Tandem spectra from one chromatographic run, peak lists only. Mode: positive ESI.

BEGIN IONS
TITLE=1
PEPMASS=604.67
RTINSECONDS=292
369.4196 4
402.2068 5
489.0371 7
516.5569 4
538.8354 7
545.1635 7
551.0267 5
559.0446 9
560.2349 12
561.1078 7
563.8332 4
568.0089 21
569.1313 41
569.9363 5
572.9323 6
586.1802 100
587.1779 78
588.1616 11
594.6379 5
595.8162 7
END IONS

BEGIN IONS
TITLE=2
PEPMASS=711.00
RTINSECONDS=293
284.0094 7
372.0067 10
427.2912 6
460.9289 7
471.0961 7
480.1448 7
481.0650 5
519.3904 6
588.2758 6
630.9955 6
638.1256 7
648.3727 12
657.0530 9
666.0259 14
667.0609 39
670.4264 6
674.0364 20
674.6120 8
675.2432 11
675.7622 7
677.8568 5
682.8483 6
684.7595 7
688.3735 7
689.7983 7
692.1575 100
693.1133 74
694.3412 10
END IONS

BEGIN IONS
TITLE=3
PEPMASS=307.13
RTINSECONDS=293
95.9026 4
162.1593 5
208.1822 5
212.2049 7
220.1329 4
244.1925 6
245.2198 10
246.2102 8
247.1773 10
248.0910 5
260.0509 7
261.1426 14
262.1168 16
263.1538 14
271.1073 7
274.1456 20
275.1232 5
279.1600 6
288.2218 43
289.0735 100
290.1413 24
END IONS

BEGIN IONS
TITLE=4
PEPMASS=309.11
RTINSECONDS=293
204.2315 5
247.2372 6
248.1243 6
249.0438 5
262.1432 6
263.0660 9
264.1844 10
265.0776 17
272.9943 7
290.1272 30
291.0974 100
292.0173 10
END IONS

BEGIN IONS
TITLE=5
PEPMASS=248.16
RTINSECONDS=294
188.1934 5
202.1355 11
203.1361 14
204.1581 10
206.1769 10
218.2544 4
220.0432 6
230.1227 100
231.0335 20
END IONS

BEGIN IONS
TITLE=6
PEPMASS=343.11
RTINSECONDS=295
281.1173 4
297.0536 10
298.2575 6
299.1793 8
307.1814 13
315.1245 4
324.1061 9
325.1150 100
326.0990 12
343.1068 4
END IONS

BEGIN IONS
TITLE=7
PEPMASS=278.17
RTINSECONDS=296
192.1360 6
214.2320 8
217.9984 9
219.0937 5
232.0275 19
233.1643 6
234.1821 22
235.8836 5
242.0332 10
243.1974 5
260.1198 100
261.0490 17
END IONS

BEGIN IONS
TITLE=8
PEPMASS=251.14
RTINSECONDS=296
191.0098 6
205.0162 11
207.2214 7
223.1136 14
232.1630 8
233.1413 100
234.0864 15
END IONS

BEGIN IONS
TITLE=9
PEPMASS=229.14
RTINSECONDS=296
115.9550 63
128.9658 11
146.9475 21
154.9989 5
156.1236 8
169.0671 8
183.0793 8
184.0907 6
185.1704 4
185.8473 5
193.1579 11
200.9909 20
211.0136 100
212.1683 22
END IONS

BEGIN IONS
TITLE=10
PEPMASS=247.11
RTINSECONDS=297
201.0648 4
203.0361 5
229.0812 100
230.0638 6
END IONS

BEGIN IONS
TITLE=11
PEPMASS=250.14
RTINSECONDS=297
190.1735 11
192.1707 4
204.0864 22
206.1782 17
208.1582 4
218.1555 5
220.0405 4
222.1496 8
231.1227 5
232.0698 100
233.1554 36
END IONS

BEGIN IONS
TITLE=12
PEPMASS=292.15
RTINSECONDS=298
228.0640 4
232.0965 4
246.1315 10
247.1805 5
248.2466 8
256.0945 10
264.2335 4
273.0627 6
274.1188 100
275.0398 21
END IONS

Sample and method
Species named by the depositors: Coral reef sea water
Instrument: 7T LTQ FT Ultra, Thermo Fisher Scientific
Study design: Dissolved organic matter in reef seawater was profiled to test how sponge metabolism changes its composition. Seawater entering (inhalant) and exiting (exhalent) two Caribbean sponge species was compared with off reef seawater.
Treatment: off reef seawater
Material: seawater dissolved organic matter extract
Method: reverse phase LC, positive ESI, FT-ICR
Setting: near-shore hard bottom reef
Project: MetaboLights MTBLS281 - GNPS Sponge exhalent seawater contains a unique chemical profile of dissolved organic matter
